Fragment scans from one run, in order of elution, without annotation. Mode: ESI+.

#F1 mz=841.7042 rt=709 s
medium: 159.9687; 173.0845; 188.1034; 223.2214; 292.1929; 294.9390; 413.2621; 425.1455; 488.9887; 511.2086; 536.2424; 537.9191; 565.2543; 599.4283; 651.8586; 703.8735; 771.8369; 772.4910; 777.5753; 838.6671; 839.6649. strong: 226.9512; 291.1959; 430.9098; 566.8858; 585.4492; 702.8645; 839.5734.

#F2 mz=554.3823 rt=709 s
medium: 133.0836; 158.9585; 171.1367; 200.1414; 254.1402; 257.1010; 268.3028; 271.0907; 282.3161; 313.2477; 352.9058; 416.9843; 466.5143; 488.7907; 488.8716; 489.0063; 520.3355; 536.3760; 541.0135; 550.6221; 551.4614; 551.8203; 552.4708. strong: 254.2827; 551.3552; 551.6364; 552.3579; 552.6078.

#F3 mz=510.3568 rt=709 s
medium: 122.0981; 130.1566; 172.1143; 179.0202; 191.0270; 224.8807; 226.2227; 240.2722; 261.1374; 318.3297; 337.2402; 341.2540; 372.9647; 441.2889; 441.3434; 476.2924; 478.2271; 499.8463; 508.5347; 508.5836. strong: 158.9610; 469.3252; 470.3378; 495.3774; 499.3452; 507.3262; 507.8109; 508.3335.

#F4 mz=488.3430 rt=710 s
strong: 145.9599; 149.0196; 216.1805; 219.0251; 226.9521; 227.1965; 350.1901; 351.2001; 351.7000; 352.0622; 357.1476; 371.2372; 376.2079; 427.0742; 446.3117; 453.2589; 457.2375; 477.3354; 485.2818; 485.3680; 485.4174; 485.5622; 485.7902; 485.8999; 486.2957; 486.3430; 486.3846; 486.5078.

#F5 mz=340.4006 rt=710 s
medium: 72.0916; 122.0893; 135.0002; 143.1317; 203.0348; 239.2338; 240.2312; 250.9917; 270.8581; 271.0677; 275.2350; 280.2597; 282.0888; 285.0779; 295.1586; 295.3022; 297.1518; 299.1793; 301.1343; 309.1962; 312.0934; 325.1728; 326.1747; 338.1399; 338.2057; 338.3482. strong: 296.2922; 299.0923.

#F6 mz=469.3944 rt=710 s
medium: 122.0981; 129.9832; 178.9962; 203.1029; 234.8949; 326.2862; 333.0105; 337.1379; 351.1927; 399.1833; 427.2845; 427.3210; 441.3181; 466.8754; 467.5240; 467.8219. strong: 181.9558; 209.1112; 226.9514; 265.9656; 352.7234; 402.9660; 405.4747; 466.3156; 466.5305; 466.8192; 467.2806; 467.3228.

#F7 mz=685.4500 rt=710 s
medium: 188.1007; 227.2055; 283.2641; 297.2674; 301.2966; 335.1785; 342.6819; 355.9826; 362.9207; 417.9073; 422.3699; 433.3402; 435.2230; 443.3232; 487.3310; 497.2689; 509.8326; 613.3754; 616.1535; 617.5162; 619.4324; 651.4572; 667.5479; 679.5073; 681.5590; 682.9828; 683.5374. strong: 683.4335.

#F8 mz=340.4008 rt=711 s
medium: 139.1127; 184.8883; 187.0594; 216.8540; 221.2264; 238.0624; 239.2348; 270.9694; 272.1303; 295.0628; 297.2993; 298.3056; 303.3000; 313.0647; 323.1805; 338.1179; 338.2708; 338.3421. strong: 135.0100; 240.2354; 296.2966.

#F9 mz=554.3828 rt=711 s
medium: 158.9610; 211.0930; 221.2130; 226.9461; 254.2833; 255.2983; 258.0623; 282.9548; 298.6735; 350.1901; 413.1123; 420.0622; 464.5219; 496.5465; 518.8322; 543.3821; 550.6268; 551.4587; 551.7172; 551.8315; 551.8945; 552.4643. strong: 282.3105; 488.3332; 551.3538; 551.6312; 552.3578; 552.6125.

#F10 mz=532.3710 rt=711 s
medium: 140.1428; 219.1017; 249.1036; 268.3028; 270.2426; 287.1987; 311.2643; 322.3081; 327.2323; 393.3048; 461.2977; 467.2109; 497.2794; 521.3677; 529.1000; 529.4462; 529.8877; 530.5476. strong: 158.9589; 226.9516; 329.2478; 362.9307; 497.3135; 529.3198; 529.4041; 529.8149; 530.3150; 530.4081.

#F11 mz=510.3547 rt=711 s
strong: 133.0830; 166.0898; 210.9051; 231.1794; 241.2078; 250.9980; 254.1418; 301.1653; 304.9787; 315.1632; 332.1866; 338.2021; 373.2107; 379.1317; 420.2417; 441.2933; 443.2042; 469.3384; 473.1041; 475.8712; 477.8485; 499.8575; 507.3210; 507.3806; 507.8083; 507.8690; 508.3322; 508.5453.

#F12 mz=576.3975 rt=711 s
strong: 172.9823; 254.2823; 272.0581; 273.0734; 282.3191; 283.3265; 301.1342; 315.2692; 324.0469; 379.2053; 437.2307; 439.2930; 441.2939; 442.2945; 459.2440; 482.7552; 507.1462; 508.5573; 509.4328; 510.3388; 510.8397; 533.2142; 538.7200; 540.8607; 541.3426; 541.8424; 573.4307; 574.4300.

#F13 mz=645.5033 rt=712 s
medium: 124.0343; 230.1518; 232.1306; 245.1039; 258.0975; 270.3244; 289.1988; 305.1536; 311.3239; 317.2157; 355.1683; 355.4046; 397.2337; 398.6550; 402.8022; 416.2612; 575.4257; 596.3868; 617.4781; 641.9454; 643.6349; 643.7289. strong: 226.9547; 630.3928; 642.4230; 642.9271; 643.3637; 643.4247.

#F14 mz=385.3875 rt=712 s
weak: 109.1001; 111.0313; 151.0331; 213.2355; 221.1360; 250.2639; 253.1339; 269.2471; 277.1467; 317.2086; 322.3022; 324.1324; 326.2323; 326.3380; 339.3083; 371.2163; 382.4404; 383.1218; 383.4413. medium: 215.1488; 254.1323; 325.3308; 338.3052; 383.1821; 383.2347; 383.3111; 383.3704. strong: 324.3275.

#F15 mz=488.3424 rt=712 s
strong: 142.9405; 205.1159; 217.1061; 232.1275; 235.2550; 256.9223; 283.2629; 288.2012; 323.2556; 339.3486; 345.1916; 352.9028; 355.1611; 418.1189; 419.0024; 429.9910; 445.8325; 452.7971; 453.2588; 455.3458; 468.2926; 485.2522; 485.2881; 485.3741; 485.7887; 486.3013; 486.3758; 486.5059.

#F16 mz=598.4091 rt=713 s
medium: 177.1095; 226.9497; 243.9510; 256.9701; 311.1238; 311.2629; 328.8832; 427.3032; 466.8281; 476.9441; 492.5582; 493.5632; 509.2756; 532.1257; 532.3920; 537.2059; 560.2859; 571.3441; 586.1231; 587.4151; 588.4043; 595.4981; 595.6531; 596.5065; 596.6371. strong: 362.9226; 595.3834; 596.3873.

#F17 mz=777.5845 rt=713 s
strong: 200.9587; 226.9474; 241.1985; 267.1534; 287.1616; 350.2274; 362.9251; 365.0970; 443.1849; 531.2996; 563.2528; 623.2628; 640.5064; 687.4468; 696.0204; 709.3937; 710.1360; 729.1146; 747.5042; 755.5087; 756.6523; 762.4442; 774.4956; 774.5392; 774.8685; 775.0557; 775.5116; 775.8494.

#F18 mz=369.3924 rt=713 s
weak: 326.3304. medium: 325.3290. strong: 324.3260.

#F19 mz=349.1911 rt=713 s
strong: 129.9841; 197.9710; 203.1029; 227.2145; 310.2013; 311.1284; 338.7659; 347.1388; 347.1634; 347.2522.

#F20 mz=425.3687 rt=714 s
medium: 183.0124; 208.1712; 233.0775; 307.2600; 385.1540; 422.2350; 423.4750. strong: 142.9413; 173.0739; 236.0799; 246.1504; 273.0280; 309.2788; 311.2888; 322.3189; 337.1306; 340.1666; 353.1982; 355.1414; 383.1802; 383.2348; 384.1821; 395.0807; 396.0843; 410.1057; 422.9346; 423.2143; 423.3397.

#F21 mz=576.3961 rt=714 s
strong: 160.0342; 165.0911; 173.1472; 184.8964; 216.1336; 237.1513; 289.1784; 293.1686; 301.2206; 302.9639; 309.2976; 320.2570; 422.3331; 422.9632; 441.3047; 442.3019; 492.5652; 523.3707; 541.6942; 541.8610; 542.3660; 543.6042; 546.3685; 566.9050; 573.4366; 573.4907; 573.8442; 574.4052.

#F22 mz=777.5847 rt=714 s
strong: 54.8995; 122.0959; 175.1616; 200.9616; 214.9736; 226.9506; 270.3179; 362.9195; 378.8217; 385.2360; 430.9138; 444.8120; 531.3593; 540.9163; 575.5045; 592.3792; 598.3811; 643.4260; 703.8074; 708.4652; 752.2520; 756.7399; 773.8643; 774.5048; 774.8788; 774.9960; 775.1578; 775.8909.

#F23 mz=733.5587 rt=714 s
strong: 137.0129; 226.9489; 260.1670; 283.2629; 321.2479; 356.1253; 362.9270; 379.1162; 430.9189; 441.2934; 441.3392; 442.2968; 517.9079; 529.9061; 599.5062; 634.2261; 660.4636; 689.4518; 692.5385; 698.9795; 729.4529; 730.4810; 730.8289; 730.9826; 731.4059; 731.4667; 731.5151; 731.9762.

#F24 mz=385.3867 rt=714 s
weak: 95.0905; 184.0153; 267.2639; 273.0259; 322.3065; 326.9804; 331.1754; 382.3353; 383.1946; 383.2412. medium: 137.1364; 270.2524; 271.1791; 291.0360; 317.1235; 325.3270; 325.3702; 340.2621; 340.3282; 383.2701; 383.3084; 383.3582. strong: 324.3256.

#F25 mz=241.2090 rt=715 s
strong: 106.9488; 123.1167; 125.0625; 140.1474; 163.1355; 175.0192; 195.1196; 211.8395; 239.0828; 239.1505.

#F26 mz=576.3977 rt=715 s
strong: 161.1260; 176.0396; 185.1155; 241.1953; 324.3333; 373.1682; 406.2121; 439.1543; 441.3025; 442.2592; 442.2997; 448.2600; 467.3482; 484.1551; 490.0936; 492.5480; 507.1307; 514.9678; 539.8010; 541.8281; 565.9005; 567.3928; 573.3395; 573.4327; 573.4863; 573.5768; 573.8445; 574.4294.

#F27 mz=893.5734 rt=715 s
medium: 183.1415; 226.9504; 270.9758; 406.2281; 430.9097; 430.9486; 515.2388; 527.2153; 540.0600; 541.2368; 549.4775; 569.4662; 572.4669; 602.4525; 615.2578; 616.2527; 822.5959; 823.6035; 825.6970; 826.7046; 842.6917; 860.6318; 890.6443; 890.7108; 891.5917; 891.6965. strong: 539.2386; 540.2435.

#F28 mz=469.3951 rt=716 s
medium: 188.0978; 189.0872; 196.9669; 197.9765; 201.8596; 215.1223; 225.1880; 249.0783; 269.0790; 281.1665; 337.1559; 395.0747; 425.1231; 427.2796; 466.2527; 467.2699; 467.5508; 467.8216. strong: 172.1125; 224.7791; 265.9617; 403.3133; 466.3191; 466.3781; 466.4237; 466.8234; 467.3122; 467.3707.

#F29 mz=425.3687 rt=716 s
medium: 395.0718. strong: 102.0887; 289.0564; 309.2799; 324.3333; 345.2357; 355.1548; 357.1420; 361.2359; 369.1271; 371.0222; 381.2579; 384.1818; 385.2297; 386.1776; 387.2617; 410.0888; 410.9872; 422.2347; 422.2756; 423.2295; 423.3309.

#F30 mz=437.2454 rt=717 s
strong: 129.9909; 134.9983; 149.0244; 218.0806; 219.9597; 232.9954; 239.1444; 241.2047; 243.9416; 271.3265; 320.8578; 323.2198; 347.0612; 357.1512; 365.0664; 367.1747; 371.1681; 375.1971; 379.1199; 379.3253; 395.1234; 395.2014; 396.1060; 421.2009; 423.3274; 435.1680; 435.2185; 435.2727.

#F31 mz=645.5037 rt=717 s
strong: 122.0980; 127.0332; 158.9649; 174.0124; 213.0114; 226.1148; 226.9547; 241.2004; 248.2185; 271.0873; 371.1611; 413.4561; 416.3707; 556.3404; 571.3344; 575.4116; 576.4911; 578.4606; 599.3939; 642.4186; 642.5342; 642.9190; 643.0674; 643.3655; 643.4286; 643.4716; 643.5313; 643.8650.

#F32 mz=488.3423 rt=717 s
strong: 122.1002; 139.0423; 144.9996; 176.9916; 213.1073; 216.8949; 216.9272; 226.9440; 235.9911; 284.9098; 285.1685; 305.1570; 307.1523; 319.1339; 355.1582; 367.2790; 446.4334; 453.2951; 462.4951; 465.2942; 474.4134; 485.2992; 485.3376; 485.3715; 485.7924; 486.2942; 486.3815; 486.7795.

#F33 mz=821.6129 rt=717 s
strong: 107.9690; 123.0411; 158.9646; 174.9324; 210.0511; 226.9510; 229.1986; 237.2151; 255.2343; 375.2549; 388.8535; 430.9034; 439.3512; 447.9063; 448.9684; 463.2016; 549.4891; 569.3287; 623.8887; 627.1389; 651.8685; 658.1479; 693.4446; 817.5400; 818.4964; 818.6652; 819.4775; 819.6286.

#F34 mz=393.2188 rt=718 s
strong: 149.0197; 158.9630; 172.1170; 226.9517; 254.1165; 257.0052; 266.8965; 344.7407; 365.0666; 377.3204; 390.2403; 391.0899; 391.2116; 391.2773; 391.3623.

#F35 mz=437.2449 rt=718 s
strong: 129.9887; 135.0007; 149.0320; 165.0860; 184.8883; 218.1219; 226.9626; 232.9773; 243.9385; 252.8649; 267.2705; 277.1732; 297.2273; 312.9449; 320.8670; 353.1272; 357.1514; 360.0495; 367.1075; 371.1571; 378.1288; 395.4034; 396.0962; 434.1899; 434.2913; 434.7292; 435.1567; 435.2422.

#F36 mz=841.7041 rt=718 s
medium: 223.2036; 279.0982; 279.2379; 291.1937; 298.0307; 362.9285; 365.9797; 379.2867; 410.1004; 430.9123; 497.3061; 498.9102; 566.8826; 586.4661; 702.8607; 746.6024; 761.4995; 771.0078; 771.4916; 772.5031; 772.5780; 777.4645; 838.6588; 839.4571; 839.5564. strong: 226.9506; 585.4511; 634.8890.

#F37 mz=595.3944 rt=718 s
strong: 120.9901; 122.0951; 132.9827; 140.1475; 174.0125; 184.2043; 191.0683; 226.9502; 252.8807; 262.8930; 282.3125; 324.3623; 331.1754; 362.9236; 389.1756; 426.1923; 462.9449; 486.1456; 496.5741; 509.3295; 525.2919; 526.2820; 529.3062; 531.3777; 564.8315; 579.4739; 593.5069; 593.8484.

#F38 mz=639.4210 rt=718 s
strong: 106.9613; 132.9941; 226.9527; 256.2292; 265.9674; 283.1691; 283.2629; 284.2710; 288.1582; 300.9651; 311.2994; 312.3009; 323.1877; 336.3564; 349.1891; 354.3325; 357.2417; 366.9131; 367.0237; 371.1567; 425.3528; 469.9264; 575.4615; 582.4240; 637.4045; 637.4557; 637.5279; 637.8901.

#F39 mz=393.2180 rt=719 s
strong: 124.1030; 158.9661; 167.0299; 189.0818; 216.9216; 226.9495; 303.9693; 325.0561; 329.2406; 331.1971; 367.0656; 380.0817; 390.2572; 390.3975; 391.1528; 391.1921; 391.2000; 391.2881; 391.3589.

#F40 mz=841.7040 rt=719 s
medium: 135.0053; 158.9631; 218.9220; 227.9591; 250.9570; 265.9624; 280.1265; 282.2857; 294.9352; 297.9139; 346.9835; 362.9182; 430.9167; 433.9950; 437.1974; 465.0797; 566.8849; 583.4319; 585.4500; 632.5182; 702.8593; 764.9796; 771.4752; 777.5756; 839.5822; 839.7717. strong: 226.9498; 291.1929.

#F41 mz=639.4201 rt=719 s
strong: 158.9610; 159.8932; 226.9521; 232.9785; 251.2661; 255.2259; 283.2550; 284.2619; 296.0071; 309.2881; 310.2960; 315.2550; 333.9554; 350.3763; 405.9878; 445.9753; 459.2227; 467.7832; 507.1445; 521.5920; 569.3107; 570.3096; 600.5153; 635.4345; 636.4784; 637.1486; 637.3272; 637.5322.

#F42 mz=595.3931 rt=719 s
strong: 143.1055; 143.9424; 171.0585; 173.0780; 210.1226; 213.1131; 226.9525; 261.1277; 301.1584; 362.9303; 394.2763; 429.2403; 456.1573; 466.5358; 475.1725; 509.2765; 525.2838; 526.2918; 541.3052; 576.5648; 587.4054; 592.3888; 592.8685; 593.2786; 593.3461; 593.4477; 593.5026; 593.6052.

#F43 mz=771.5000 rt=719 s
medium: 109.0772; 122.0959; 159.9738; 195.0056; 245.1897; 270.3277; 341.2613; 371.1490; 381.2698; 457.3652; 494.4432; 523.7623; 635.9714; 657.3015; 686.9825; 729.7972; 746.2488; 768.6088; 769.4236. strong: 158.9696; 185.0832; 226.9495; 362.9213; 430.9170; 498.9060; 566.8883; 767.6704; 769.5938.

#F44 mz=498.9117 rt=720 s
medium: 158.9637; 198.0830; 205.0104; 227.9711; 276.2297; 294.9341; 296.9906; 330.1042; 362.9268; 363.9305; 378.3455; 383.2893; 387.1993; 403.3296; 430.9145; 455.3192; 458.9469; 463.2617; 469.2909; 470.3607; 476.9571; 495.2312; 495.8071; 496.3213; 496.5560; 497.2408; 497.3395. strong: 226.9505.

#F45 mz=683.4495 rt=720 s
strong: 104.9924; 133.0836; 154.1231; 158.9685; 165.0885; 171.9943; 226.9471; 294.1713; 297.2880; 301.1411; 305.1745; 320.8592; 343.1499; 408.3651; 478.8758; 481.2473; 498.9228; 558.1822; 614.3398; 619.5519; 650.3859; 654.4423; 663.4077; 664.1102; 666.4294; 679.5901; 681.3958; 681.5722.

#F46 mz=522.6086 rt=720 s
strong: 124.9958; 159.0940; 183.0164; 183.9451; 184.8895; 251.0327; 281.2034; 318.0456; 320.8628; 349.3192; 353.2207; 353.3142; 385.2282; 386.1662; 388.8530; 390.9482; 408.9243; 411.7059; 460.2682; 488.3441; 492.5466; 503.2976; 505.1208; 505.4071; 520.3065; 520.4291; 520.5274; 520.8378.

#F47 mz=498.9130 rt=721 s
medium: 90.9781; 158.9636; 184.8875; 197.1486; 227.9515; 231.0493; 254.2878; 255.2948; 265.9662; 275.1029; 290.9545; 296.9460; 362.2809; 363.9305; 375.0777; 375.2242; 430.9035; 455.3114; 467.4260; 469.7739; 496.3789; 496.4099; 496.5119; 496.5785; 497.1773; 497.2388; 497.3138. strong: 226.9517.

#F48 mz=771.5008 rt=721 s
strong: 154.0267; 158.9642; 167.0659; 197.9682; 226.9540; 237.1115; 300.8960; 315.1102; 328.2447; 337.2804; 362.9241; 369.2153; 430.9109; 442.3029; 456.3698; 494.4476; 498.8951; 558.2523; 558.7889; 566.8856; 571.2632; 634.8868; 671.4282; 746.8416; 767.6583; 768.6646; 769.6302; 769.6742.

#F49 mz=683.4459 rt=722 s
strong: 141.1316; 198.9550; 227.9620; 245.1207; 256.9668; 297.2795; 298.2814; 310.2783; 310.8745; 311.3010; 363.9341; 421.2050; 430.9259; 434.3224; 447.9140; 451.2145; 466.1488; 489.8030; 514.8687; 529.2968; 552.8629; 557.2796; 613.3456; 619.4279; 679.5033; 680.4256; 681.5458; 681.5820.

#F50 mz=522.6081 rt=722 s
strong: 124.1207; 184.8855; 199.0869; 217.1089; 244.2276; 257.9216; 270.3158; 279.1845; 310.7061; 320.8665; 321.8723; 353.1420; 381.3319; 394.3394; 397.2336; 433.8705; 437.2472; 455.3064; 456.3119; 463.1845; 488.8301; 503.3012; 507.4178; 519.3320; 519.4805; 520.2864; 520.3827; 520.5602.

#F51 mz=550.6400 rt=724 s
strong: 127.0378; 177.1108; 185.1211; 226.2526; 226.9572; 254.2850; 259.1153; 272.1567; 284.1412; 298.3541; 311.0045; 351.0473; 395.1541; 481.2660; 482.2614; 503.3111; 507.7992; 508.5480; 518.8369; 519.3265; 535.8969; 543.3630; 547.4903; 547.5881; 548.3008; 548.3987; 548.6131; 548.7529.

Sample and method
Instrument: maXis
Run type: blank
Method: LC-ESI-qToF MS/MS, maXis
Data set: Cyanobacteria
MassIVE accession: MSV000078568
